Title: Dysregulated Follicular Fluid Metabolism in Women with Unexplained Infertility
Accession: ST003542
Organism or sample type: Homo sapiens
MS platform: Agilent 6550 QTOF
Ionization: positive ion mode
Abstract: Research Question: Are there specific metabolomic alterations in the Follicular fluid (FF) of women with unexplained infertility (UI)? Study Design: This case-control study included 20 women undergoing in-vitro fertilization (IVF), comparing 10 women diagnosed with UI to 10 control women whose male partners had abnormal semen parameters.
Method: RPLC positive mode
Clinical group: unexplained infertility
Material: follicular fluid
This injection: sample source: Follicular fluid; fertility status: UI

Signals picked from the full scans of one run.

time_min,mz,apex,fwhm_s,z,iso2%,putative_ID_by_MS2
10.51,616.541,4.3e4,20,1,-,
10.51,602.523,3.6e4,12,-,-,
10.51,570.500,3.0e4,26,1,-,
10.51,564.431,2.9e4,21,-,-,
10.51,670.465,2.6e4,20,1,-,
10.51,541.454,2.4e4,23,-,-,
10.51,672.565,1.8e4,20,-,-,
10.56,673.521,4.2e5,17,1,-,SM 32:2;O2; C37H73N2O6P [M+H]+
10.56,561.480,1.4e5,20,1,10,
10.56,624.547,1.1e5,17,1,26,
10.56,598.532,9.1e4,21,1,-,
10.56,369.346,9.0e4,20,1,-,
10.56,590.448,4.6e4,24,-,-,
10.56,884.596,4.6e4,15,1,-,
10.56,593.469,4.5e4,34,-,-,
10.56,862.614,4.0e4,15,1,16,
10.56,585.422,3.5e4,17,1,15,
10.56,517.453,2.8e4,20,-,-,
10.56,682.555,2.8e4,18,1,-,
10.56,584.414,2.7e4,21,-,-,
10.56,695.501,2.4e4,20,1,-,
10.56,601.471,2.3e4,20,-,-,
10.56,489.458,2.2e4,20,1,-,
10.56,545.480,2.1e4,24,-,-,
10.56,355.279,2.1e4,21,-,-,
10.56,844.603,2.0e4,15,1,-,
10.56,525.457,2.0e4,17,-,-,
10.56,516.424,1.9e4,29,-,-,
10.60,512.498,5.9e6,18,1,6,C32H66NO3+
10.60,531.402,1.1e5,18,1,10,
10.60,556.511,3.9e4,18,-,-,
10.60,583.407,3.8e4,18,-,-,
10.60,661.519,3.3e4,21,1,-,
10.60,543.470,3.3e4,26,-,-,
10.60,518.481,2.4e4,15,-,-,
10.60,544.459,2.2e4,15,-,-,
10.60,538.475,2.2e4,24,-,-,
10.60,680.572,2.2e4,15,1,-,
10.60,604.521,2.0e4,15,-,-,
10.60,790.549,1.8e4,24,1,-,
10.65,429.367,1.2e5,29,-,-,
10.65,592.457,1.0e5,15,-,-,
10.65,430.373,9.9e4,21,-,-,
10.65,520.502,9.9e4,18,1,-,
10.65,431.381,7.1e4,18,1,-,
10.65,697.516,5.2e4,18,-,-,
10.65,698.506,3.5e4,15,-,-,
10.65,565.398,3.2e4,18,-,-,
10.65,687.535,2.3e4,21,1,-,
10.65,567.412,2.1e4,21,-,-,
10.65,656.571,1.9e4,15,1,-,
10.70,675.537,1.1e6,17,1,10,
10.70,723.533,9.7e4,17,1,-,
10.70,568.420,8.7e4,15,1,12,
10.70,776.569,3.9e4,20,1,-,
10.70,549.402,3.0e4,15,1,-,
10.70,551.417,2.4e4,15,-,-,
10.70,566.402,2.2e4,15,-,-,
10.76,540.529,3.8e6,15,1,6,C34H70NO3+
10.76,701.552,2.5e6,17,1,-,SM 34:2;O2; C39H77N2O6P [M+H]+
10.76,184.071,1.8e5,23,1,-,
10.76,725.547,9.7e4,21,1,-,
10.76,774.553,4.2e4,23,1,-,
10.76,772.539,2.2e4,17,1,-,
10.76,678.497,1.8e4,17,1,-,
10.80,689.551,2.2e5,18,1,8,
10.80,537.528,1.1e5,15,-,-,
10.80,754.529,1.1e5,15,1,-,
10.80,727.564,7.6e4,18,1,-,
10.85,703.567,3.2e6,19,1,10,
10.85,708.504,4.9e5,12,1,10,
10.85,756.546,3.2e5,16,1,-,
10.85,663.446,2.6e5,12,1,8,
10.85,730.530,2.1e5,15,1,-,PC 32:2; C40H76NO8P [M+H]+
10.85,764.513,7.0e4,16,1,-,
10.85,740.513,6.8e4,19,1,-,
10.85,716.514,4.6e4,19,1,-,C39H75NO8P+
10.85,706.530,2.7e4,16,1,-,
10.85,778.529,2.6e4,15,1,-,
10.85,607.383,2.2e4,12,1,-,
10.90,780.545,1.7e5,16,1,-,C42H80NNaO8P+
10.90,729.582,1.7e5,19,1,-,
10.90,568.559,1.6e5,16,1,6,
10.90,732.544,8.9e4,19,1,-,
10.90,724.521,4.2e4,10,-,-,
10.90,804.543,3.7e4,19,1,-,
10.90,742.529,2.9e4,12,-,-,
10.90,748.521,2.6e4,16,1,-,
10.90,830.558,2.4e4,16,1,-,
10.90,722.519,2.0e4,16,-,-,
10.95,758.562,1.8e6,38,1,-,PC 34:2; C42H80NO8P [M+H]+
10.95,782.562,1.5e6,26,1,-,
10.95,806.561,4.3e5,23,1,-,C46H81NO8P+
10.95,744.545,4.9e4,21,1,15,
10.95,750.534,3.2e4,16,-,-,
11.02,768.550,5.3e4,16,1,23,
11.02,752.548,1.9e4,20,-,-,
11.73,810.593,6.3e5,36,1,-,C46H84NO8P [M+H]+
11.79,786.593,1.8e6,26,1,-,
11.79,760.577,5.7e5,56,1,22,PC 34:1; C42H82NO8P [M+H]+
11.79,812.608,5.5e5,31,1,25,PC 38:3; C46H86NO8P [M+H]+
11.79,836.606,1.1e5,24,1,-,
11.79,834.591,9.6e4,34,1,-,C46H86NNaO8P+
11.79,796.611,8.8e4,26,1,26,
11.79,731.597,6.3e4,39,1,21,
11.79,757.612,4.7e4,29,-,-,
11.79,734.560,4.3e4,39,1,9,
11.79,746.598,3.4e4,26,1,23,
11.79,770.595,2.6e4,39,-,-,
11.79,744.579,2.4e4,39,-,-,
11.85,838.622,9.7e4,28,1,15,
11.85,809.642,8.8e4,81,-,-,
11.85,846.743,5.4e4,16,1,-,
11.85,870.743,3.5e4,16,1,-,
11.85,772.612,3.3e4,28,-,-,
11.85,783.624,2.9e4,26,-,-,
11.85,822.627,2.7e4,31,1,-,
11.85,848.641,2.1e4,31,1,-,
11.90,872.761,3.2e5,15,1,-,
11.90,898.775,1.7e5,15,1,-,
11.90,369.346,1.1e5,18,1,4,
11.90,848.759,9.5e4,15,1,-,
11.90,924.790,8.2e4,20,1,-,
11.90,896.759,6.8e4,13,1,-,
11.90,824.643,4.6e4,34,-,-,
11.90,575.495,4.1e4,15,1,-,
11.90,855.731,4.0e4,15,1,-,
11.90,886.774,2.8e4,20,1,-,
11.90,922.773,2.7e4,15,1,-,
11.90,599.495,1.8e4,15,1,-,
11.94,874.777,4.9e5,20,1,-,
11.94,900.792,4.6e5,20,1,-,
11.94,876.791,3.7e5,16,1,-,
11.94,759.629,3.3e5,34,-,-,
11.94,926.806,1.5e5,23,1,-,
11.94,850.774,6.0e4,20,1,18,
11.94,577.511,5.4e4,16,1,9,
11.94,601.510,4.6e4,15,1,-,
11.94,888.790,4.5e4,16,1,-,
11.94,857.747,3.5e4,15,1,-,
11.94,881.744,3.0e4,20,1,-,
11.94,603.525,2.7e4,16,1,13,
11.94,880.729,2.4e4,13,-,-,
11.94,950.804,2.2e4,23,1,-,
12.00,811.660,1.1e6,37,1,-,C47H91N2O6P [M+H]+
12.00,785.645,7.6e5,37,-,-,SM 40:2;O2; C45H89N2O6P [M+H]+
12.00,902.807,6.4e5,19,1,-,
12.00,904.821,3.9e5,16,1,14,
12.00,928.821,1.7e5,19,1,-,
12.00,850.657,4.1e4,34,1,-,
12.00,890.804,2.8e4,19,1,21,
12.00,952.819,2.7e4,19,1,-,
12.00,825.657,2.2e4,47,1,-,
12.04,930.835,8.9e4,16,1,24,
12.04,876.674,8.5e4,30,1,-,
12.04,184.070,3.2e4,61,1,-,
12.04,807.622,1.8e4,76,-,-,
12.12,773.644,1.2e5,41,1,13,SM 39:1;O2; C44H89N2O6P [M+H]+
12.12,852.673,6.2e4,31,1,-,PC O-42:4; C50H94NO7P [M+H]+
12.12,833.641,2.2e4,50,1,-,
12.17,799.661,3.8e5,43,1,-,SM 41:2;O2; C46H91N2O6P [M+H]+
12.17,878.690,1.3e5,31,1,27,PC O-44:5; C52H96NO7P [M+H]+
12.17,904.705,2.5e4,41,1,-,
12.30,813.676,3.1e6,52,1,-,SM 42:2;O2; C47H93N2O6P [M+H]+
12.30,787.660,1.5e6,52,1,14,
12.46,827.689,5.8e4,55,1,-,
12.52,801.677,7.0e5,53,1,13,
12.52,835.656,9.6e4,66,1,-,
12.63,815.691,2.1e6,56,1,13,SM 42:1;O2; C47H95N2O6P [M+H]+
12.63,839.685,2.6e4,69,-,-,
12.63,841.703,2.0e4,58,1,-,
12.80,837.672,1.2e5,55,1,-,
12.80,829.704,5.7e4,55,1,-,
12.80,823.655,3.2e4,63,-,-,
12.90,315.227,3.1e4,102,1,-,
13.14,460.263,6.7e4,186,1,5,
13.14,682.355,6.5e4,112,1,8,
14.56,768.580,4.1e4,219,1,-,C44H83NO7P+
14.69,807.563,1.0e5,216,-,-,
14.81,782.562,6.7e5,219,-,-,
14.81,794.595,3.9e4,223,1,-,C46H85NO7P+
14.87,766.564,2.7e4,223,-,-,C44H81NO7P+
15.01,784.576,4.6e5,219,-,-,
15.01,808.575,1.9e5,212,-,-,
15.01,742.565,2.0e4,237,-,-,C42H81NO7P+
15.06,783.565,3.3e5,216,-,-,
15.06,806.560,2.1e5,216,-,-,C46H81NO8P+
15.06,780.542,5.1e4,217,-,-,C42H80NNaO8P+
15.13,758.562,1.2e6,220,1,-,PC 34:2; C42H80NO8P [M+H]+
15.13,832.573,2.6e4,212,-,-,
15.13,804.541,2.4e4,216,-,-,
15.20,761.580,2.0e5,216,-,-,
15.20,785.580,1.9e5,216,-,-,
15.20,809.578,7.4e4,216,-,-,
15.26,781.545,2.2e4,220,-,-,
15.38,813.610,6.9e4,206,1,12,
15.88,756.544,2.0e4,220,-,-,
16.14,708.502,2.2e4,240,1,-,
16.20,565.559,8.4e4,233,1,7,
16.28,582.585,5.6e4,209,1,7,
